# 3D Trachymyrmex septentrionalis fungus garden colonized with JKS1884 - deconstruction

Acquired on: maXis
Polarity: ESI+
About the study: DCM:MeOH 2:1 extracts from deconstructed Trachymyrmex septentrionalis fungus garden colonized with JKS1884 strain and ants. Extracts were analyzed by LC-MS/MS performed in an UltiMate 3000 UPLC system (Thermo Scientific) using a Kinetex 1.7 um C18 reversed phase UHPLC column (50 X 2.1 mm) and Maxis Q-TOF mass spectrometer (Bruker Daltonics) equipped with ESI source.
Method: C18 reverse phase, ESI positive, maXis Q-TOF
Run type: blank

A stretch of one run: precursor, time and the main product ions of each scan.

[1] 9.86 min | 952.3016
541.1184 ... 100; 542.1182 ... 45; 433.0780 ... 39; 467.1005 ... 32; 543.1207 ... 29; 434.0749 ... 24; 615.1332 ... 20; 355.0781 ... 19; 507.0889 ... 18; 359.0551 ... 16; 544.1129 ... 15; 468.0971 ... 14; 616.1506 ... 14; 356.0617 ... 14

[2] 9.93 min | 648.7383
648.7339 ... 100; 646.7167 ... 22; 592.6813 ... 5; 328.3554 ... 4; 407.0644 ... 4; 564.6331 ... 4; 629.1025 ... 4; 354.3446 ... 4; 537.7556 ... 4

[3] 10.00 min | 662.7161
662.7172 ... 100; 300.3285 ... 11; 136.0641 ... 11; 495.2814 ... 10; 437.1928 ... 9; 324.3343 ... 8; 660.7510 ... 7; 329.9665 ... 6; 608.3755 ... 6; 221.1219 ... 6; 352.3813 ... 6; 642.8262 ... 6; 336.3822 ... 6; 578.6240 ... 6

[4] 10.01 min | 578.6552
578.6575 ... 100; 300.3260 ... 52; 576.6345 ... 10; 270.3183 ... 9; 326.3754 ... 7; 324.3671 ... 5; 284.3275 ... 5; 268.3012 ... 5; 312.3627 ... 4; 298.3175 ... 4; 296.3367 ... 4; 352.3896 ... 3; 285.3345 ... 3; 576.4351 ... 3

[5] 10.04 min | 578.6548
578.6592 ... 100; 300.3239 ... 42; 576.6322 ... 12; 295.2997 ... 9; 296.3301 ... 8; 326.3792 ... 7; 301.3320 ... 6; 324.3687 ... 5; 270.3161 ... 5; 284.3299 ... 4; 267.2789 ... 4; 286.3038 ... 3; 280.2615 ... 3; 271.3281 ... 3

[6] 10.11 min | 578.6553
578.6584 ... 100; 300.3262 ... 37; 576.6420 ... 18; 296.3255 ... 9; 270.3185 ... 8; 324.3409 ... 7; 301.3329 ... 6; 323.3172 ... 5; 300.2868 ... 5; 284.3327 ... 5; 328.3724 ... 4; 327.3872 ... 4; 188.0270 ... 4; 352.3923 ... 4

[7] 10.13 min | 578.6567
578.6569 ... 100; 300.3258 ... 29; 576.6382 ... 12; 296.3332 ... 10; 282.3151 ... 5; 256.3051 ... 5; 239.2341 ... 4; 297.3347 ... 4; 562.6296 ... 4; 326.3805 ... 4; 324.3661 ... 3; 267.2731 ... 3; 301.3329 ... 3; 323.3464 ... 3

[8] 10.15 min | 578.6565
578.6581 ... 100; 300.3246 ... 40; 326.3768 ... 16; 576.6465 ... 13; 270.3124 ... 12; 324.3539 ... 6; 301.3304 ... 5; 339.3737 ... 5; 267.2609 ... 5; 296.3278 ... 5; 338.3782 ... 4; 352.3913 ... 4; 268.3040 ... 4; 295.3021 ... 4

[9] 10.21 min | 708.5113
551.3272 ... 100; 495.2633 ... 96; 607.3900 ... 75; 663.4534 ... 57; 496.2665 ... 34; 552.3342 ... 33; 664.4634 ... 31; 608.3946 ... 30; 439.2029 ... 19; 497.2707 ... 14; 609.3967 ... 12; 553.3289 ... 8; 300.3294 ... 7; 440.2008 ... 6

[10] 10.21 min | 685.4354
685.4360 ... 100

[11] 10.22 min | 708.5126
495.2651 ... 100; 551.3293 ... 95; 607.3901 ... 80; 663.4534 ... 43; 608.3943 ... 40; 496.2668 ... 30; 552.3321 ... 28; 439.2028 ... 25; 664.4562 ... 16; 609.3918 ... 9; 553.3298 ... 9; 497.2696 ... 7; 665.4615 ... 6; 440.2057 ... 4

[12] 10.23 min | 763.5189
101.0728 ... 100; 102.0757 ... 16; 102.1293 ... 10; 100.1158 ... 6; 97.0726 ... 4; 98.0676 ... 4; 158.9736 ... 4; 319.0022 ... 3; 296.3520 ... 3; 447.3322 ... 3; 101.1055 ... 3; 184.0780 ... 3; 242.9928 ... 2; 249.1484 ... 2

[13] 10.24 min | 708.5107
551.3279 ... 100; 495.2645 ... 95; 607.3907 ... 79; 663.4529 ... 36; 552.3303 ... 33; 608.3943 ... 28; 496.2672 ... 27; 664.4572 ... 19; 439.2020 ... 17; 553.3331 ... 7; 609.3989 ... 7; 440.2033 ... 5; 497.2688 ... 4; 665.4657 ... 3

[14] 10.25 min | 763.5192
101.0724 ... 100; 102.1296 ... 34; 98.0744 ... 13; 102.0722 ... 13; 184.0705 ... 10; 175.1497 ... 5; 151.1136 ... 4; 698.3149 ... 4; 223.0143 ... 4; 552.3274 ... 4; 101.0390 ... 4; 664.3338 ... 4; 158.9685 ... 4; 230.2464 ... 3

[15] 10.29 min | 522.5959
522.5941 ... 100; 328.3590 ... 16; 282.3146 ... 13; 300.3259 ... 8; 244.2629 ... 6; 338.3788 ... 6; 329.3592 ... 5; 123.0548 ... 4; 284.3307 ... 4; 296.3378 ... 4; 455.1497 ... 3; 240.2263 ... 3; 202.2265 ... 3; 286.2990 ... 3

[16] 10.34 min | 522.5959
522.5945 ... 100; 328.3603 ... 14; 282.3147 ... 9; 296.3255 ... 5; 520.5855 ... 4; 310.3419 ... 4; 329.3593 ... 4; 296.3526 ... 3; 450.1735 ... 3; 99.0483 ... 3; 197.2029 ... 3; 268.3072 ... 3; 338.3830 ... 3; 419.2364 ... 3

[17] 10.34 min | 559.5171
559.5141 ... 100; 225.1925 ... 4; 191.1113 ... 4; 158.9728 ... 3; 252.9836 ... 3; 171.0149 ... 3; 279.2894 ... 3; 396.2403 ... 3; 285.0009 ... 3; 363.1873 ... 3; 172.9833 ... 3; 225.0462 ... 3; 391.2759 ... 3

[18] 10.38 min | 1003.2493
1003.2441 ... 100; 355.0691 ... 61; 356.0695 ... 42; 371.1026 ... 30; 359.0276 ... 27; 357.0670 ... 26; 429.0887 ... 26; 299.0632 ... 25; 431.0890 ... 17; 223.0637 ... 15; 430.0895 ... 15; 361.0249 ... 14; 360.0292 ... 13; 300.0610 ... 12

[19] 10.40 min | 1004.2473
1004.2413 ... 100; 355.0704 ... 48; 356.0676 ... 29; 357.0652 ... 27; 299.0633 ... 23; 360.0265 ... 23; 361.0269 ... 18; 373.0963 ... 17; 301.0575 ... 16; 359.0281 ... 15; 431.0830 ... 14; 371.0982 ... 12; 358.0677 ... 11; 285.0089 ... 11

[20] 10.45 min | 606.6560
606.6525 ... 100; 296.3330 ... 17; 267.2719 ... 13; 323.3285 ... 13; 604.6633 ... 10; 239.0930 ... 9; 282.3128 ... 8; 328.3751 ... 6; 352.3948 ... 6; 352.3651 ... 5; 372.3789 ... 5; 186.8899 ... 4; 284.2836 ... 4; 283.2728 ... 4

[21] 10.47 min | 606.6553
606.6614 ... 100; 296.3279 ... 21; 267.2685 ... 15; 323.3286 ... 14; 282.3177 ... 10; 284.2944 ... 10; 284.3301 ... 10; 340.3904 ... 9; 604.6415 ... 8; 299.0645 ... 5; 328.3560 ... 5; 352.3918 ... 4; 324.3328 ... 4; 295.3024 ... 4

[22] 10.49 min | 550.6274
550.6277 ... 100; 296.3284 ... 36; 356.3888 ... 13; 300.3227 ... 8; 548.6226 ... 7; 284.3252 ... 5; 535.5958 ... 5; 282.3138 ... 4; 273.3032 ... 4; 357.3968 ... 4; 534.6067 ... 4; 297.3288 ... 3; 531.5858 ... 3; 137.0585 ... 3

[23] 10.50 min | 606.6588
606.6552 ... 100; 323.3289 ... 19; 604.6708 ... 16; 267.2671 ... 14; 352.3919 ... 14; 284.2933 ... 10; 296.3326 ... 8; 340.3969 ... 8; 326.3773 ... 8; 284.3304 ... 7; 355.0723 ... 7; 282.3134 ... 6; 353.3867 ... 6; 270.3072 ... 6

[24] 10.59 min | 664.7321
662.7172 ... 100; 664.7304 ... 48; 300.3242 ... 33; 340.4044 ... 13; 323.3277 ... 11; 495.2562 ... 9; 282.3187 ... 8; 551.3129 ... 8; 284.2969 ... 8; 357.3937 ... 7; 661.6929 ... 6; 622.0426 ... 6; 182.1919 ... 6; 662.9626 ... 6

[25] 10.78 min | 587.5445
585.5175 ... 100; 282.3114 ... 84; 321.2426 ... 77; 585.6091 ... 75; 352.3873 ... 67; 385.1862 ... 67; 375.1382 ... 65; 124.1121 ... 58

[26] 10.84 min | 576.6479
300.3232 ... 100; 576.6423 ... 96; 326.3806 ... 58; 270.3171 ... 45; 298.3477 ... 26; 271.3120 ... 24; 296.3335 ... 21; 101.0754 ... 21; 239.2319 ... 17; 340.4187 ... 17; 189.0406 ... 16; 338.3795 ... 16; 284.3308 ... 14; 296.3043 ... 14

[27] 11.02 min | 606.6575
606.6578 ... 100; 323.3315 ... 30; 267.2665 ... 21; 284.3334 ... 17; 284.2932 ... 13; 340.3961 ... 11; 604.6705 ... 10; 328.3580 ... 9; 370.3659 ... 8; 271.3265 ... 7; 352.3603 ... 7; 282.3144 ... 7; 352.3932 ... 6; 590.6356 ... 6

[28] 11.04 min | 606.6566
606.6541 ... 100; 323.3344 ... 16; 282.3188 ... 15; 604.6603 ... 14; 267.2662 ... 14; 352.3898 ... 13; 284.3022 ... 9; 324.3364 ... 8; 296.3279 ... 7; 285.2958 ... 6; 284.3335 ... 5; 270.3109 ... 5; 322.3291 ... 5; 561.6116 ... 4

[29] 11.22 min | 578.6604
578.6544 ... 100; 300.3239 ... 43; 326.3756 ... 14; 576.6438 ... 13; 284.3307 ... 11; 270.3159 ... 8; 296.3340 ... 8; 324.3710 ... 7; 562.6138 ... 6; 282.3127 ... 6; 352.3874 ... 5; 328.3499 ... 5; 338.3741 ... 4; 296.3040 ... 4

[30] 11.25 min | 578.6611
578.6583 ... 100; 300.3264 ... 73; 301.3310 ... 15; 576.6372 ... 13; 326.3801 ... 12; 562.6402 ... 8; 270.3145 ... 7; 284.3256 ... 7; 338.3830 ... 6; 327.3735 ... 6; 296.3307 ... 6; 268.3033 ... 5; 99.0944 ... 5; 198.2217 ... 5

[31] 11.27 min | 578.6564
578.6536 ... 100; 300.3245 ... 69; 576.6472 ... 17; 270.3145 ... 13; 326.3813 ... 11; 301.3249 ... 8; 296.3362 ... 7; 352.3981 ... 6; 326.3479 ... 6; 327.3906 ... 6; 267.2665 ... 5; 270.2722 ... 5; 102.1316 ... 5; 284.3222 ... 4

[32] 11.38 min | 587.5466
587.5471 ... 100; 414.4625 ... 3; 281.1106 ... 3

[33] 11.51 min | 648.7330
648.7302 ... 100; 646.7176 ... 15; 370.3495 ... 7; 313.1607 ... 7; 162.1031 ... 7; 300.3226 ... 7; 338.3831 ... 6; 341.3952 ... 6; 333.1352 ... 5; 340.3905 ... 5; 369.1521 ... 5; 563.6363 ... 5; 375.3961 ... 5; 339.3720 ... 5

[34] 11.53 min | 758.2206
299.0603 ... 100; 359.0272 ... 57; 167.0565 ... 43; 239.0925 ... 38; 300.0623 ... 29; 225.0438 ... 25; 415.0365 ... 23; 355.0683 ... 18; 360.0295 ... 16; 281.0520 ... 15; 149.0447 ... 14; 430.0859 ... 13; 429.0847 ... 11; 505.0993 ... 11

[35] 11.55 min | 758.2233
299.0612 ... 100; 239.0941 ... 64; 167.0548 ... 60; 359.0288 ... 57; 225.0444 ... 32; 355.0708 ... 31; 415.0388 ... 30; 300.0620 ... 28; 360.0277 ... 22; 301.0570 ... 19; 429.0843 ... 17; 344.9737 ... 15; 356.0680 ... 13; 281.0509 ... 13

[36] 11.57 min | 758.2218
299.0618 ... 100; 359.0266 ... 64; 239.0940 ... 54; 415.0359 ... 32; 167.0563 ... 30; 225.0433 ... 28; 300.0639 ... 24; 355.0679 ... 24; 416.0371 ... 19; 360.0280 ... 17; 429.0858 ... 17; 281.0527 ... 17; 344.9760 ... 14; 503.1039 ... 13

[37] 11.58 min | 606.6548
606.6535 ... 100; 323.3288 ... 16; 267.2664 ... 15; 604.6690 ... 12; 296.3204 ... 11; 352.3981 ... 10; 284.3279 ... 6; 282.3159 ... 5; 300.3316 ... 5; 356.3855 ... 5; 354.3620 ... 4; 268.2606 ... 4; 284.2965 ... 4; 297.3375 ... 4

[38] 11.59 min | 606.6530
606.6545 ... 100; 323.3316 ... 13; 328.3611 ... 10; 604.6882 ... 10; 354.3714 ... 10; 267.2778 ... 8; 352.3947 ... 8; 282.3186 ... 8; 324.3354 ... 6; 340.3878 ... 6; 298.3420 ... 5; 296.3315 ... 5; 354.4052 ... 5; 284.3380 ... 4

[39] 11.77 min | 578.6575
578.6609 ... 100; 300.3246 ... 63; 576.6485 ... 19; 301.3321 ... 13; 282.3125 ... 12; 267.2664 ... 7; 239.2382 ... 7; 324.3550 ... 7; 296.3303 ... 7; 216.2365 ... 7; 270.3151 ... 5; 576.3761 ... 4; 254.2839 ... 4; 326.3820 ... 4

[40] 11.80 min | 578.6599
578.6567 ... 100; 300.3269 ... 47; 301.3265 ... 12; 576.6389 ... 11; 296.3365 ... 10; 270.3195 ... 7; 284.3301 ... 7; 268.2683 ... 6; 326.3740 ... 6; 338.3745 ... 5; 562.6449 ... 4; 270.2971 ... 4; 268.2923 ... 4; 352.3843 ... 4

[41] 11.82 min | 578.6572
578.6602 ... 100; 300.3265 ... 51; 282.3172 ... 8; 326.3773 ... 7; 576.6412 ... 5; 324.3568 ... 5; 301.3242 ... 5; 296.3307 ... 4; 313.2297 ... 4; 297.3390 ... 4; 284.3246 ... 4; 239.2341 ... 3; 270.3160 ... 3; 97.1026 ... 3

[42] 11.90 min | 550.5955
296.3289 ... 100; 298.3111 ... 58; 282.3153 ... 30; 297.3348 ... 21; 284.3319 ... 20; 548.6038 ... 19; 299.3185 ... 18; 272.2944 ... 11; 534.6108 ... 11; 141.0005 ... 10; 300.3329 ... 9; 174.0032 ... 9; 300.2846 ... 8; 382.4055 ... 8

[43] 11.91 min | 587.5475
587.5530 ... 100; 284.3298 ... 20; 282.3060 ... 12; 133.9795 ... 11; 357.3896 ... 9; 181.1204 ... 9

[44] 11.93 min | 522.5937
522.5941 ... 100; 328.3545 ... 33; 356.3945 ... 19; 282.3102 ... 10; 370.3986 ... 10; 338.3877 ... 8; 270.3085 ... 6; 347.1604 ... 6; 181.0853 ... 4; 164.1453 ... 4; 382.8358 ... 4; 241.0626 ... 4; 319.1019 ... 3; 357.3950 ... 3

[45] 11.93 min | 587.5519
587.5479 ... 100; 340.3915 ... 16; 270.3150 ... 16; 282.3200 ... 14; 287.0988 ... 13; 300.1255 ... 12; 546.3746 ... 10; 273.1067 ... 10

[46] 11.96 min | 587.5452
587.5450 ... 100; 284.3265 ... 22; 137.1317 ... 12; 284.2692 ... 11; 453.2102 ... 11; 251.0649 ... 10; 585.4801 ... 9; 133.1128 ... 9

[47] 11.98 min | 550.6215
550.6213 ... 100; 296.3286 ... 19; 300.3248 ... 7; 548.6168 ... 7; 272.2964 ... 6; 298.3078 ... 5; 297.3289 ... 5; 356.3898 ... 4; 312.3328 ... 4; 534.6025 ... 4; 284.3253 ... 3; 174.0322 ... 3; 161.1312 ... 3; 282.3139 ... 3

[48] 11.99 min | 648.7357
648.7306 ... 100; 646.7203 ... 24; 340.3963 ... 9; 646.4866 ... 7; 625.2276 ... 6; 382.3429 ... 6; 326.3391 ... 6; 327.3780 ... 6; 296.3336 ... 6; 270.3153 ... 5; 543.0161 ... 5; 352.3667 ... 5; 613.4070 ... 5; 311.0189 ... 5

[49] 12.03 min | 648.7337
648.7303 ... 100; 646.7209 ... 29; 340.3943 ... 14; 282.3066 ... 10; 307.2978 ... 7; 564.6490 ... 7; 211.0493 ... 6; 327.3828 ... 6; 246.0921 ... 4; 592.6701 ... 4; 292.2983 ... 4; 450.3112 ... 4; 190.0460 ... 4; 338.3775 ... 4

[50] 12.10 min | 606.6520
606.6562 ... 100; 352.3932 ... 17; 267.2668 ... 14; 604.6714 ... 11; 296.3358 ... 10; 323.3329 ... 9; 284.3315 ... 7; 590.6608 ... 7; 259.1707 ... 5; 338.3854 ... 4; 183.0969 ... 4; 282.3145 ... 4; 340.3814 ... 4; 285.8295 ... 3

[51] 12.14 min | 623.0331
540.0059 ... 100; 623.0317 ... 96; 620.7087 ... 66; 477.9857 ... 43; 558.0164 ... 28; 393.9686 ... 21; 475.9951 ... 20; 455.9888 ... 20; 413.9772 ... 17; 331.9525 ... 13; 541.0042 ... 12; 351.9569 ... 8; 415.9758 ... 8; 395.9689 ... 7

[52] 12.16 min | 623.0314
623.0310 ... 100; 540.0055 ... 88; 620.7090 ... 43; 477.9889 ... 42; 558.0181 ... 34; 393.9690 ... 25; 475.9945 ... 25; 455.9859 ... 22; 413.9764 ... 18; 331.9555 ... 12; 541.0139 ... 11; 415.9686 ... 11; 351.9612 ... 8; 287.9481 ... 7

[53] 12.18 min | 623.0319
540.0056 ... 100; 623.0319 ... 93; 477.9894 ... 41; 558.0139 ... 34; 475.9933 ... 33; 620.7096 ... 29; 393.9690 ... 27; 455.9861 ... 26; 415.9713 ... 21; 413.9745 ... 16; 331.9537 ... 14; 541.0076 ... 11; 351.9587 ... 9; 353.9560 ... 9

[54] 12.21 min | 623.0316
540.0052 ... 100; 623.0318 ... 79; 477.9886 ... 36; 558.0153 ... 34; 475.9965 ... 30; 455.9884 ... 24; 393.9695 ... 18; 620.7060 ... 15; 413.9793 ... 13; 331.9536 ... 12; 226.9532 ... 12; 415.9724 ... 11; 351.9613 ... 9; 245.9396 ... 9

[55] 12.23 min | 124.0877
124.0879 ... 100; 107.0620 ... 15; 121.0783 ... 5; 120.0848 ... 4; 122.0864 ... 4; 108.0600 ... 3

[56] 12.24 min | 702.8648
226.9511 ... 100; 158.9659 ... 17; 362.9257 ... 11; 430.9126 ... 7; 294.9376 ... 5; 227.9530 ... 3

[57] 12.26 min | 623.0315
623.0324 ... 100; 540.0073 ... 93; 477.9899 ... 41; 393.9676 ... 32; 558.0135 ... 27; 455.9862 ... 20; 475.9926 ... 20; 413.9746 ... 16; 415.9750 ... 11; 620.7164 ... 9; 541.0103 ... 8; 373.9656 ... 8; 351.9579 ... 8; 457.9863 ... 7

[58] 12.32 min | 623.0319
540.0048 ... 100; 623.0311 ... 93; 477.9887 ... 36; 558.0168 ... 36; 475.9914 ... 26; 393.9668 ... 26; 455.9876 ... 19; 415.9728 ... 18; 541.0078 ... 14; 413.9785 ... 13; 331.9537 ... 13; 457.9820 ... 9; 351.9597 ... 9; 289.9434 ... 8

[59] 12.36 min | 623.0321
540.0059 ... 100; 623.0314 ... 96; 477.9892 ... 40; 558.0142 ... 38; 475.9925 ... 25; 393.9693 ... 21; 455.9860 ... 21; 413.9770 ... 17; 415.9713 ... 16; 331.9533 ... 14; 541.0088 ... 14; 351.9607 ... 8; 289.9441 ... 7; 478.9899 ... 6

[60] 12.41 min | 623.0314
623.0320 ... 100; 540.0052 ... 98; 477.9892 ... 39; 558.0181 ... 33; 393.9721 ... 24; 475.9934 ... 23; 455.9868 ... 20; 331.9533 ... 14; 413.9767 ... 14; 415.9706 ... 14; 541.0075 ... 10; 351.9594 ... 7; 457.9801 ... 6; 395.9645 ... 6
